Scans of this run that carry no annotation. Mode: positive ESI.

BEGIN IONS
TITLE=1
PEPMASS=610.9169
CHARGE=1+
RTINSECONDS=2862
73.0020 10
90.9840 11
221.2440 14
239.0010 16
240.1411 10
284.9860 25
299.1690 10
300.1110 15
355.1390 60
356.1021 100
356.6560 10
468.8521 20
510.9130 24
542.8171 16
END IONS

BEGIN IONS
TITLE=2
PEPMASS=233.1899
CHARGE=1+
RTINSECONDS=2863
54.9381 23
57.0280 100
58.9990 42
93.0881 26
95.0840 46
105.0620 31
107.1161 28
149.0711 36
159.0470 39
172.8930 23
174.9990 23
177.1030 64
191.0360 38
214.9170 25
END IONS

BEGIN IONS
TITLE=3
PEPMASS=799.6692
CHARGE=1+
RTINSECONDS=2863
101.9830 3
122.9170 2
170.0580 2
175.0980 2
184.0500 100
185.0840 11
193.9430 2
311.0150 2
330.8600 3
514.5950 2
524.3921 2
616.8340 3
675.8710 2
740.4930 3
END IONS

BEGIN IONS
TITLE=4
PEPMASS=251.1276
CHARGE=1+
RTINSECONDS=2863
56.9581 15
58.9411 100
82.9951 3
94.9900 9
99.0150 24
120.0871 8
121.1240 3
135.0440 4
148.9451 24
152.9050 4
163.0010 3
174.9970 4
195.2020 3
232.9760 10
END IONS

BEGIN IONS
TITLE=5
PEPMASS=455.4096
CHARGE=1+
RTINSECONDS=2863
57.0491 16
70.9740 15
83.0350 10
88.0880 16
102.1200 52
143.0140 18
149.0630 24
167.0150 19
231.2190 100
240.9740 10
354.8160 11
357.9550 16
428.0710 12
437.4140 11
END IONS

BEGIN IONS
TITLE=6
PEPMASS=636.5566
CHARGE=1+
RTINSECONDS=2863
337.3220 43
339.2371 33
356.7630 62
384.7940 58
400.7460 100
412.7961 35
428.7411 87
469.7031 40
470.7740 68
484.8510 54
485.8420 45
512.8441 52
538.8801 46
555.0110 37
END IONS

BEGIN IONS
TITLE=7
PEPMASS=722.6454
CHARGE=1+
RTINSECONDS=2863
73.9960 100
83.1110 5
147.0220 8
184.1250 9
321.2271 7
367.4010 7
404.1350 8
514.7810 8
598.5270 10
600.8591 7
611.9830 5
636.6070 6
679.4520 6
698.7550 6
END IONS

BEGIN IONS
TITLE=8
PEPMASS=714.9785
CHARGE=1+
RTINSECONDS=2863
120.9881 24
383.7580 69
425.9580 61
440.8590 29
467.8600 57
478.7751 29
509.9030 100
513.8500 38
521.0081 24
535.8201 18
541.9951 31
563.9430 14
577.9410 43
604.9840 42
END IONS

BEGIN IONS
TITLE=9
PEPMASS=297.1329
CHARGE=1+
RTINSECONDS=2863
54.9030 12
57.0730 20
69.0480 9
71.0770 9
73.0230 22
91.0520 23
93.0530 9
97.1180 11
121.0500 9
224.9801 26
226.0181 13
226.9940 100
229.1720 8
280.8520 8
END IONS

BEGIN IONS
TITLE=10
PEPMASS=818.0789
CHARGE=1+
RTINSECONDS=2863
102.0630 34
184.0271 100
299.0831 22
326.8310 26
385.0990 19
441.9810 25
449.8771 29
454.7480 26
457.4301 22
483.9081 25
510.9300 55
527.0380 25
552.9970 54
584.9210 33
END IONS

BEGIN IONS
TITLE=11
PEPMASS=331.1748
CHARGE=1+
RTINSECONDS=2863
57.0580 21
71.0760 12
81.0790 8
85.1170 9
91.0140 14
95.0870 10
98.9680 100
107.9361 9
111.1210 8
149.0830 11
177.0311 10
228.9570 36
271.0750 30
313.2071 16
END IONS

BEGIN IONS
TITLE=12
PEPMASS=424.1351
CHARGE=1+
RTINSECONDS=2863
56.9651 6
88.0740 8
89.0531 12
99.0370 100
100.8560 8
101.9960 8
122.9950 6
132.9771 9
353.3160 6
353.7870 48
355.9700 9
382.3290 8
389.3761 5
407.3391 6
END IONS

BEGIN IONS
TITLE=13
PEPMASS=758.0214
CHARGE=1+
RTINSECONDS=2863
73.0640 8
148.9801 11
167.0110 9
184.0970 100
221.1170 9
224.9511 9
238.9950 9
281.0730 10
299.0110 61
354.9590 11
358.9650 33
414.9540 19
429.1130 21
503.1390 16
END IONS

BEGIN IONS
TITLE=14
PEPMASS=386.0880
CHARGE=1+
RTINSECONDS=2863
73.0280 12
73.9930 17
148.9940 12
221.1210 16
222.1110 19
224.9841 52
226.0230 71
226.9330 10
239.1120 26
240.0820 29
296.1610 11
299.1291 9
300.0530 12
357.7751 100
END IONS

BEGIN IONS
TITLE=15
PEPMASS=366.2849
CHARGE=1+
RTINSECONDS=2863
56.9800 58
69.0681 13
70.9920 18
83.0170 14
87.9441 100
94.9050 14
101.1170 55
139.8570 11
157.0701 14
198.1691 11
215.0050 11
331.2500 24
334.7310 10
348.0690 10
END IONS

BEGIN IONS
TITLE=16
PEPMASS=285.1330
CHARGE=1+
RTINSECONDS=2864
56.9420 79
62.9490 35
71.0700 62
82.9770 53
89.0180 34
95.0440 28
99.0171 97
109.0031 40
142.0281 66
143.0730 81
144.0311 100
268.7570 46
269.1320 40
270.9300 35
END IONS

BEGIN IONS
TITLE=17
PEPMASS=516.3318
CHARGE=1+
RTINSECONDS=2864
73.9960 2
88.0711 22
89.0881 7
102.0380 100
119.0951 9
121.0331 2
134.9700 3
327.1430 4
355.3160 8
415.2751 3
456.2411 1
460.1340 1
486.2811 4
499.2310 4
END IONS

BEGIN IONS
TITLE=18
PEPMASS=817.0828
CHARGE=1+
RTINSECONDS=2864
184.0460 100
359.4180 13
398.8050 20
426.8790 15
494.7031 15
502.0620 12
509.9830 12
525.9070 12
552.1110 16
561.5450 11
567.8391 17
584.9290 12
724.1310 13
756.6210 12
END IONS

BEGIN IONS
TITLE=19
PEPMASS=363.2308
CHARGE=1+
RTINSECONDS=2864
56.9720 29
85.0970 2
102.0870 45
121.1130 1
149.0920 100
167.0760 4
195.0300 1
250.9630 7
261.0410 1
303.2521 1
307.1510 2
321.1020 2
345.0560 2
345.4240 2
END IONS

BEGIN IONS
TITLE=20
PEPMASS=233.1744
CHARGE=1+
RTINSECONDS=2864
57.0121 100
58.9820 60
99.0160 20
109.1100 20
121.1211 24
130.9670 20
149.0770 21
158.8990 34
163.0641 20
173.1850 28
176.9440 23
177.9921 45
190.9801 34
215.1911 34
END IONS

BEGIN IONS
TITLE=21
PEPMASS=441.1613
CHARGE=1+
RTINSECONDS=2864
58.9541 26
88.0801 85
99.0590 100
100.1110 27
102.0820 86
117.1231 13
213.9240 8
352.2740 8
353.0471 42
356.6591 8
357.7370 33
358.1870 8
371.9810 17
403.3871 9
END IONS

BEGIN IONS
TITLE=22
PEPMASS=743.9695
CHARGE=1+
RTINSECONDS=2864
184.0320 100
286.1261 24
414.7920 15
416.2111 15
429.8860 14
430.8550 29
457.8141 22
500.0840 19
515.2441 37
541.8320 78
580.9330 19
622.8750 17
623.5380 38
623.9180 66
END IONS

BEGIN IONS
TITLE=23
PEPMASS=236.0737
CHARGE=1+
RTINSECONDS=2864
55.9160 11
56.9761 71
58.9740 15
73.9660 7
77.0460 7
89.0621 5
102.0960 26
104.0980 8
107.0210 6
123.1290 8
140.9650 40
179.0950 29
180.1200 100
219.0380 88
END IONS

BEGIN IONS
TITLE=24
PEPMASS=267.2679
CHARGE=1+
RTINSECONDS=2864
54.9540 13
56.9560 100
68.9781 18
81.0240 15
82.9570 16
95.0310 22
97.0730 22
98.9800 23
109.0971 24
111.0770 15
121.1101 26
137.0311 16
149.0450 19
207.1070 19
END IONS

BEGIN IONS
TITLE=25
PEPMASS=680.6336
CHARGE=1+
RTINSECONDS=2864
209.0830 24
210.2620 18
312.2640 35
430.9870 17
453.2621 28
473.0771 25
495.2020 55
495.5250 16
512.3670 27
551.4711 100
556.2740 15
556.8320 34
607.4290 97
663.6620 32
END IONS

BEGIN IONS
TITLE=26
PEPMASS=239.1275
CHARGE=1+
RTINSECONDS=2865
57.0520 26
69.0990 14
70.9820 13
73.0181 40
80.9780 17
89.0701 38
91.0300 66
95.0321 20
105.1050 38
119.0860 9
123.1300 11
133.0960 15
211.0840 13
221.0370 100
END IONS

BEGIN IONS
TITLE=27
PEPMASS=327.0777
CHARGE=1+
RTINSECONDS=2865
73.0870 10
88.1051 6
91.0360 4
99.0070 32
102.1050 6
154.0310 4
221.0910 67
224.9600 35
226.8710 6
227.2040 3
232.8570 4
234.0530 4
239.0470 100
265.2731 4
END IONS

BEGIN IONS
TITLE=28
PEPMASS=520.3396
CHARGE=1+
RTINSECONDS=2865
74.0331 8
102.0851 100
104.0770 44
148.9851 5
159.0370 5
166.8601 5
184.0770 67
282.2060 7
298.7411 4
299.2411 4
300.0611 11
416.1230 5
502.5430 4
520.3331 50
END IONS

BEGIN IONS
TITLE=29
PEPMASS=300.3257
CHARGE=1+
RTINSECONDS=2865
56.9890 100
85.0400 69
86.0050 38
89.0030 37
96.9820 59
103.0010 38
109.0750 32
113.9200 45
163.0551 32
176.0231 32
239.8140 55
240.2140 39
254.0860 29
282.0050 71
END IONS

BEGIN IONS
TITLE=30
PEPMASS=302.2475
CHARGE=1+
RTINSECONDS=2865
55.0130 6
56.8940 5
67.0771 2
83.0170 2
85.0711 4
99.0240 100
102.0300 7
105.0360 2
141.1391 5
162.9730 7
175.0220 2
213.1070 15
256.2061 2
260.0301 2
END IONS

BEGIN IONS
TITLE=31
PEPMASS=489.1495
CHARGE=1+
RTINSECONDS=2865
72.9290 7
91.0681 5
105.0170 27
122.9870 12
133.0570 4
149.1000 4
229.1060 5
327.2861 4
328.2830 4
379.0970 4
400.8960 7
411.0360 14
418.8880 6
489.1451 100
END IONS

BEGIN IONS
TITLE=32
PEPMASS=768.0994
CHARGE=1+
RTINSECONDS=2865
88.0960 13
103.9970 12
184.0410 100
341.4231 25
426.8800 14
472.7280 18
484.2200 13
510.6510 12
525.9590 27
552.9760 65
556.8981 11
584.8931 22
627.5850 23
718.6040 20
END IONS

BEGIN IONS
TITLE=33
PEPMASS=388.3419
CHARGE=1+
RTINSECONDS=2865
56.9361 13
70.9620 24
88.1220 9
91.0220 10
101.0570 21
102.0570 12
111.0480 58
129.0840 100
146.9830 45
227.0010 8
284.9871 12
354.8951 13
355.2450 10
388.3430 14
END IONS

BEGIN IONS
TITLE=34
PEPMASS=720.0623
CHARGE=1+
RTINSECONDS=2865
102.0860 73
326.1141 86
358.8081 88
431.0051 90
470.8590 84
472.8250 83
473.1600 70
497.8111 67
512.8860 78
525.7140 80
539.8480 67
582.9861 82
610.0540 87
660.1640 100
END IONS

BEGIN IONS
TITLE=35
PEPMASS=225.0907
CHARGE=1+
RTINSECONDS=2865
55.0111 100
56.9680 3
69.0170 3
71.0500 1
72.9650 19
81.0851 2
83.0561 48
95.0660 2
102.1031 2
107.0171 2
121.1480 2
123.0981 2
171.0651 1
209.1481 2
END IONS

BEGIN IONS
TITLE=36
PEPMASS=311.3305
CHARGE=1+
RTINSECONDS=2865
56.9880 8
59.0360 3
69.0151 6
73.0301 22
83.0470 6
85.0370 4
91.0581 17
97.0500 5
111.0620 3
221.0330 89
224.9660 46
226.8421 6
238.2961 4
239.1360 100
END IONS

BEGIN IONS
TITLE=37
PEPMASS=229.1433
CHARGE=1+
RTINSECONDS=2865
54.9390 9
69.0471 14
73.1010 5
83.0050 4
88.0590 5
95.0720 3
97.0430 3
99.9891 100
105.0641 3
108.0150 4
114.1211 14
114.9260 6
141.0760 3
150.9730 6
END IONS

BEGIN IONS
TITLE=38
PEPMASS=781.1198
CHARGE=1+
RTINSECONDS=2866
146.9811 34
184.0701 97
185.0300 29
467.9311 23
508.8951 27
509.8820 56
524.9561 61
551.7540 56
552.1270 100
556.9131 22
583.7150 41
584.0190 29
598.5460 51
722.3560 48
END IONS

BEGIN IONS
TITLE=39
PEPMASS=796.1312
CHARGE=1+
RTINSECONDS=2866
102.0370 100
103.1260 19
183.9640 8
354.8170 4
386.1150 7
386.8891 6
489.7360 5
494.6971 6
512.6680 6
551.3591 4
553.8600 4
554.9010 20
586.9020 15
671.0861 4
END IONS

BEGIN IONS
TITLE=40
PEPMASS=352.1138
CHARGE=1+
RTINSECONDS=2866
56.9631 3
87.0230 2
88.0771 4
95.1001 2
98.9341 100
101.0740 7
123.1430 4
131.0591 2
134.9080 2
171.1651 3
233.0610 2
282.1130 3
286.0410 3
334.2490 2
END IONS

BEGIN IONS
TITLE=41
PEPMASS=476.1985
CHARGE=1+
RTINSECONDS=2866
88.9780 48
142.0950 100
149.0111 48
167.0390 56
222.1011 48
227.0000 77
240.1230 62
241.0520 58
298.0100 55
299.9130 63
302.1250 76
316.0540 50
371.9660 64
372.3281 50
END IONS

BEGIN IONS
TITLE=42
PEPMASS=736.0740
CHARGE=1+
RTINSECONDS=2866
74.0460 100
88.0780 50
425.8971 23
467.7990 18
469.8010 18
482.8760 23
494.8330 16
510.8251 22
524.8710 22
538.9020 27
551.9791 41
618.9620 20
620.9830 23
657.7100 15
END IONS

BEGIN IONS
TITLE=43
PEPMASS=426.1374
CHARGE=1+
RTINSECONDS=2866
88.0130 8
101.0520 20
229.0240 83
270.9401 65
289.1410 5
348.8070 9
349.2140 20
355.7600 100
356.3880 8
369.7661 5
383.4520 20
383.8810 33
391.2530 5
397.7560 5
END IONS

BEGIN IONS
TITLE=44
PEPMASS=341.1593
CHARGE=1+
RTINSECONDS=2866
56.9980 14
72.9871 26
74.0461 22
83.0170 8
91.0580 100
92.1190 14
97.0510 6
99.0031 43
100.0310 18
102.0690 9
182.0431 8
205.1190 6
314.3911 7
325.9861 39
END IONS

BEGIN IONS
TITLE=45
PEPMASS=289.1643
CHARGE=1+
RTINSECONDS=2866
57.0530 17
71.1011 11
81.0340 9
88.1010 16
95.1241 10
96.9951 10
99.0820 100
107.1260 17
120.9310 34
123.1121 13
149.1710 16
171.0961 9
270.8320 11
271.2390 10
END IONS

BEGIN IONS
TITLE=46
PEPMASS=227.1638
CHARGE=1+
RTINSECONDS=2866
54.9061 100
56.9880 2
69.0060 2
72.9910 21
78.9810 1
81.1061 1
83.0900 51
95.0480 1
97.0800 1
99.1261 1
121.1300 2
154.0230 1
209.2190 1
END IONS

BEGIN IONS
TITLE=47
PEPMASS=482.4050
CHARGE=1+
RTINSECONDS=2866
57.0281 18
88.9390 42
102.1010 30
104.1051 33
133.1160 100
177.1230 42
195.0900 15
238.9590 17
242.9891 17
283.1631 43
356.7040 36
404.0701 14
422.3030 13
465.1250 15
END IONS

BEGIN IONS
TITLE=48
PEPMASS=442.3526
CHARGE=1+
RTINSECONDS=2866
58.9871 25
59.8921 6
85.0060 5
88.1160 100
98.9911 90
100.0100 24
117.1011 9
351.9500 11
353.1710 23
356.6920 9
357.0650 6
372.4311 6
383.0581 5
407.6520 5
END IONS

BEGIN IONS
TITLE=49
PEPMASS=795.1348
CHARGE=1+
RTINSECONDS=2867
102.1060 100
123.1621 5
184.1470 5
398.1421 4
400.7220 4
440.6730 3
467.6810 8
481.9370 4
483.0141 4
509.9600 6
535.5641 4
552.0510 13
583.8580 11
584.9391 4
END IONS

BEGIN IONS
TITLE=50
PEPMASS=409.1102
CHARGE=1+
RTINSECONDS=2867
56.9740 17
97.0691 16
137.1770 11
203.1440 13
225.0580 12
229.0360 100
270.8850 51
271.2010 25
353.0550 20
353.7350 11
355.1001 11
356.8100 22
363.9860 10
392.3511 14
END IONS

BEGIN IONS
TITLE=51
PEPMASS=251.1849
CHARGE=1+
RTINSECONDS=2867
56.9920 52
58.9790 100
59.9910 36
88.0700 24
98.9611 18
101.1201 32
101.9481 24
121.0631 19
149.0121 38
150.0700 20
196.1340 38
224.0520 36
234.0641 41
235.2131 55
END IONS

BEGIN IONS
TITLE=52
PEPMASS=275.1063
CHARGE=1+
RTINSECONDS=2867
57.0490 21
95.1171 34
105.1010 100
107.0090 14
109.1170 23
111.0150 15
121.0511 13
123.0910 34
132.9191 12
134.9830 11
147.0310 15
196.9280 34
201.1630 17
257.1210 43
END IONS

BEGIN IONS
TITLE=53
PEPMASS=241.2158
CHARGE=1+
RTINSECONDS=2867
54.9490 36
57.0080 100
69.0620 68
71.0470 30
81.0020 33
83.0350 45
95.0790 51
97.0691 41
102.0701 37
105.0160 48
111.0981 47
125.0900 32
199.0791 31
222.9490 44
END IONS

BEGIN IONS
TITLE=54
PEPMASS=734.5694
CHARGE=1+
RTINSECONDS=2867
135.1310 3
183.9820 100
185.1110 32
424.8951 4
441.7670 3
479.3651 4
511.0240 5
551.9400 5
573.6410 5
603.6990 4
640.5060 3
657.4031 3
675.4050 4
717.4560 4
END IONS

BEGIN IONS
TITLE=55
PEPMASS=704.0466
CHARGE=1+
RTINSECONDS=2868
184.0040 59
224.1161 17
243.0550 19
265.1011 22
329.0331 21
356.9160 45
384.7721 39
426.8870 24
483.8181 19
495.9300 20
510.8390 28
511.8841 22
552.9010 100
619.6380 20
END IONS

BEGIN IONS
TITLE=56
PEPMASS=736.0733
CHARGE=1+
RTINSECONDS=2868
74.0580 39
88.0840 14
102.0780 100
183.9711 24
382.8150 13
466.7061 16
469.8210 15
481.8170 18
508.8340 15
523.8610 14
550.8550 40
551.2531 13
583.0051 17
656.8420 22
END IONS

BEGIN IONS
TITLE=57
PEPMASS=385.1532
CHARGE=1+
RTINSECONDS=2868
73.0041 28
91.0540 19
149.0490 28
166.9580 22
221.0090 31
223.0860 21
225.0060 45
226.0910 37
227.0520 100
229.0000 21
238.9561 34
241.0900 34
297.1020 16
299.0880 23
END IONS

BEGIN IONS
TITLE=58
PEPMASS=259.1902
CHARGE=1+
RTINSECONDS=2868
56.9720 53
81.0530 60
85.0380 60
101.0360 68
105.1220 48
107.1010 52
111.0250 89
122.9491 100
129.0111 58
133.0180 81
147.0111 62
161.0740 54
189.1191 63
203.1021 71
END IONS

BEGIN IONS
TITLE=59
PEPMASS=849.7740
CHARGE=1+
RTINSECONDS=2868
81.0300 12
109.1030 9
184.0530 20
549.4540 20
550.5370 74
551.5220 12
552.3921 37
575.5270 57
576.5281 100
577.6700 12
578.7380 55
604.4220 21
666.4581 11
790.5150 10
END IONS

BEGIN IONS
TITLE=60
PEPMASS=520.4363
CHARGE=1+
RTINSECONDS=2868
60.0550 5
86.0331 3
88.0260 19
102.1140 100
104.1050 26
159.0630 4
160.0111 3
184.0480 48
264.2260 7
282.1350 3
334.3321 4
414.9531 3
485.4030 4
502.3490 10
END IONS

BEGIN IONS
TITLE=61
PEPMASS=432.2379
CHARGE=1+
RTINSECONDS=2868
68.9851 3
73.0180 4
88.0740 9
98.9061 6
102.0920 6
119.0591 100
134.9361 29
253.2240 3
280.9631 4
288.1501 5
361.0820 6
362.0490 12
414.2851 6
415.0360 4
END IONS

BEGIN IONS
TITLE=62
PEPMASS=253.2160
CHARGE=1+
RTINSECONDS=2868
56.9790 61
68.9960 17
97.0060 21
98.8960 77
107.0410 18
109.1230 21
123.0770 18
133.0620 18
141.1880 43
179.0500 19
197.0730 100
225.0851 23
228.9761 29
234.9630 20
END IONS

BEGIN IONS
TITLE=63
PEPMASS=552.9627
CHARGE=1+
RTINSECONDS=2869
221.0910 3
222.0960 3
239.1151 3
240.1540 3
241.1180 3
356.7760 33
383.3830 3
383.8780 3
384.7920 100
398.8010 2
402.6841 5
426.7690 70
468.9070 47
511.0171 18
END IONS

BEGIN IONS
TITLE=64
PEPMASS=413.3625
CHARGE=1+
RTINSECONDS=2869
56.9130 13
58.8870 10
71.0450 22
85.1060 13
88.1171 17
102.0700 100
110.9640 9
129.0200 11
142.1101 8
203.1860 9
277.1490 11
354.9321 8
357.7300 60
385.9931 11
END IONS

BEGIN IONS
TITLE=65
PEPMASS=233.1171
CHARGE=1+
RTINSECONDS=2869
56.9630 100
58.9511 35
105.0950 17
107.1050 21
135.1490 22
159.1251 16
163.0591 26
173.1760 16
177.1770 36
178.0261 19
191.1390 18
205.1151 18
214.9120 25
217.1880 15
END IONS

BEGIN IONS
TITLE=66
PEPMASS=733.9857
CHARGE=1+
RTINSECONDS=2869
74.0230 38
102.0990 100
184.1111 57
381.8000 27
427.0030 26
483.8130 26
510.8980 31
514.9560 35
542.8391 38
578.8171 33
582.8921 22
594.0891 20
606.0721 28
618.8890 20
END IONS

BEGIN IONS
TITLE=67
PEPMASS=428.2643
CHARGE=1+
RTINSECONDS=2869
56.9911 14
71.0121 19
72.0610 4
88.0391 4
97.1000 3
102.1140 3
121.1220 10
122.0830 6
139.1391 31
140.1110 13
185.1051 30
186.0701 15
203.0970 100
204.1051 58
END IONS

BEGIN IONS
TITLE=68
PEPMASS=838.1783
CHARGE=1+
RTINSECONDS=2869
102.0890 100
147.0850 19
183.9160 73
185.8490 19
356.9750 30
419.8550 16
510.9250 51
524.3441 20
551.6740 16
552.7831 76
578.4850 16
584.9690 21
668.8670 22
709.4740 20
END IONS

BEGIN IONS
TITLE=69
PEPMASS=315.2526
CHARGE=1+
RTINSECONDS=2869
54.9541 42
56.9830 27
71.0370 33
81.0810 38
92.0751 39
93.1180 20
97.0950 20
121.1280 53
139.0681 100
149.0940 45
185.0791 31
203.1730 88
225.0500 22
226.1540 41
END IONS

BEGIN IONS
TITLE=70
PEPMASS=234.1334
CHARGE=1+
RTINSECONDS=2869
44.9061 25
83.0950 17
89.0570 11
101.0520 22
110.9710 43
117.0080 9
129.0490 13
147.0690 11
155.0210 67
173.0390 100
178.1420 9
199.0990 10
217.0880 93
234.1370 95
END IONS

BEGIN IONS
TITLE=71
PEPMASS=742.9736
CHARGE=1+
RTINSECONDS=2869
184.1700 24
398.7140 19
411.8030 50
453.7770 34
467.9560 15
482.9630 20
483.6970 17
495.8120 62
509.8040 16
510.6680 42
511.0461 26
524.8450 25
537.9561 67
619.9041 100
END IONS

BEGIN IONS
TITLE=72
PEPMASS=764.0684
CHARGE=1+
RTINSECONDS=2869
202.0080 58
284.2690 37
471.3070 37
475.6610 51
510.8421 61
511.9620 72
526.0780 39
542.9060 97
579.3220 82
581.2550 56
584.1780 38
620.7031 100
621.0500 97
746.7160 58
END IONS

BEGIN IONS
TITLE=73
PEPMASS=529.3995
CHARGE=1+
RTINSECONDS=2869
60.0331 2
88.0431 1
97.0310 1
102.0881 100
104.0831 28
184.0910 39
251.2660 1
285.1390 1
313.9061 1
346.3221 1
511.3401 10
END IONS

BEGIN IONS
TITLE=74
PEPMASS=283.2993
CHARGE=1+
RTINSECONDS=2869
54.9390 10
57.0230 1
69.0080 1
88.0370 34
142.1351 100
END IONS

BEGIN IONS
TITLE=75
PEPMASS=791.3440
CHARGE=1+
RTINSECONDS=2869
102.1261 30
184.0430 100
185.1511 4
193.1830 3
314.3690 26
315.2380 49
401.0321 3
521.3721 5
521.9440 5
548.9480 3
591.2110 3
651.6110 4
733.6870 10
775.3380 34
END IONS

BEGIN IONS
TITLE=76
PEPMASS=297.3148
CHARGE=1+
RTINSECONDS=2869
54.9621 20
56.9121 27
68.9760 16
71.0961 14
72.9670 23
81.0050 15
83.1110 15
91.0171 18
95.0700 11
225.0570 29
225.9680 18
227.0450 100
229.0190 15
283.0430 15
END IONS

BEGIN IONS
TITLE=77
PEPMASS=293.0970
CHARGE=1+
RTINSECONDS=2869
57.0210 12
58.9010 9
81.1130 7
95.0320 12
101.0640 100
109.0500 7
123.0380 100
137.0961 8
148.9550 20
159.1041 9
180.8980 11
197.0540 12
237.1530 11
275.2000 14
END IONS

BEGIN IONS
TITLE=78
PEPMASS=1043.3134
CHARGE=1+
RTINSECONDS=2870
384.4720 17
384.8651 34
399.7710 15
426.8360 38
467.9470 13
468.9181 37
482.6781 10
484.7630 11
510.9261 19
522.8690 13
525.9100 61
551.9050 12
552.9200 100
585.0190 21
END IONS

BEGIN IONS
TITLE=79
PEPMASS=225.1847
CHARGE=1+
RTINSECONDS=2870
54.9491 100
56.9810 8
69.0030 9
78.9810 13
81.0980 40
95.0690 8
105.0100 85
109.1481 5
111.0910 4
137.1120 5
147.0571 14
150.9670 4
196.9910 6
208.8141 7
END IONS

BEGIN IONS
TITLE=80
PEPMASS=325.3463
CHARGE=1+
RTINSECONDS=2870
54.9200 15
56.9071 100
58.9120 17
68.9980 30
71.0960 35
81.0810 14
83.0770 36
85.0770 37
97.0170 20
149.0020 17
177.0940 21
265.1141 17
283.2220 15
307.1581 16
END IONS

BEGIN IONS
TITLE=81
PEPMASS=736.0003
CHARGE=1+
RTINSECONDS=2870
74.0330 19
88.0561 21
102.1350 100
426.0520 7
426.9290 7
481.8430 6
482.5830 6
509.9730 16
524.8560 5
551.9550 10
557.1581 5
620.7980 6
658.0941 12
672.1780 6
END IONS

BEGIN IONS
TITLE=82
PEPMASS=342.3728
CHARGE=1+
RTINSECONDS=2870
56.9590 100
69.0130 19
71.1051 61
73.0970 25
73.9890 23
83.0310 17
85.0780 59
94.9860 25
97.0160 23
99.0720 44
102.0950 30
103.0271 21
123.0540 16
324.1251 18
END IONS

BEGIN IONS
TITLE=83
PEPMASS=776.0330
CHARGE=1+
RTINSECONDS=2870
316.3460 24
384.8340 56
399.7470 25
426.7820 76
468.8400 83
483.9400 48
510.9110 100
514.7740 46
526.8151 27
542.9470 49
578.8970 42
605.9301 43
715.8590 27
716.1740 25
END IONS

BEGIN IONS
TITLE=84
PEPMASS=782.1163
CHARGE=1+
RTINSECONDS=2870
86.0890 3
88.0881 24
184.0621 100
426.8600 2
468.8140 6
484.0570 2
510.8970 3
525.8950 3
552.9470 14
553.8420 2
584.8510 5
585.2791 2
599.6610 3
723.4821 2
END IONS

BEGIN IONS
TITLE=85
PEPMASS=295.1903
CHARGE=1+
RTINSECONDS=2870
56.9821 10
73.0100 22
91.0760 24
95.0000 2
109.0481 1
133.0881 1
193.0800 2
221.1920 3
225.0771 100
226.9530 19
228.9450 2
231.1460 2
249.2861 2
277.1820 1
END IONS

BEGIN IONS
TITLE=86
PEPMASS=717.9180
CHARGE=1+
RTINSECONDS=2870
184.1880 61
427.7830 59
428.7491 99
442.7581 55
443.8260 50
470.7920 64
479.9250 42
484.9540 50
512.8940 100
523.7881 89
525.8881 42
538.7890 47
580.9630 65
607.9690 46
END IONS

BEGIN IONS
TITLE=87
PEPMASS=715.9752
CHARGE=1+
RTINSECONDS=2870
356.8240 34
384.7791 84
399.9020 24
426.7891 62
441.7950 38
468.8720 71
483.7810 31
510.9720 100
514.7960 38
521.9000 28
542.8931 34
579.0140 57
591.9450 26
606.0090 41
END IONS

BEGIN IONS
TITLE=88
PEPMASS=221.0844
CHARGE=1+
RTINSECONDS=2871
44.9101 5
56.9940 4
72.9810 18
74.9380 7
91.0390 17
91.9700 4
92.9620 11
95.0510 4
121.1171 5
135.1030 3
148.9810 100
177.0550 5
205.0341 3
208.8771 6
END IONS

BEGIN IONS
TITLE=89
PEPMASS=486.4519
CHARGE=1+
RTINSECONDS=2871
58.8921 29
59.9711 100
88.1181 49
123.1481 7
132.0320 5
160.9300 5
202.1150 5
358.8701 10
372.9521 6
374.8971 7
402.4650 14
402.7870 5
405.2290 8
468.1370 5
END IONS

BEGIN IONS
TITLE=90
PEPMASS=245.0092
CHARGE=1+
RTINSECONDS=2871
54.9291 70
56.9961 34
70.9770 29
83.0310 78
84.1210 61
95.0551 33
99.0441 100
118.9340 77
144.9410 37
160.9601 60
162.9160 79
171.1870 42
216.9930 39
227.0720 42
END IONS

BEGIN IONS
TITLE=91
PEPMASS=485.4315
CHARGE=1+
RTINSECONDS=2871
59.0170 32
87.9970 8
102.1210 100
123.1280 7
201.9960 16
284.1571 10
357.1641 8
357.7090 17
358.1850 8
373.9190 25
383.1371 11
387.2520 7
402.3950 15
429.2100 8
END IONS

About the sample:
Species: Homo sapiens
MS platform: Orbitrap Eclipse
Material: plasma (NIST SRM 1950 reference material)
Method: MS/MS in quadrupole linear ion trap
Data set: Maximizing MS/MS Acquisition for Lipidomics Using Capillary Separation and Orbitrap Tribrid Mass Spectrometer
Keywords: lipidomics, nanoLC, tribrid instrument
Repository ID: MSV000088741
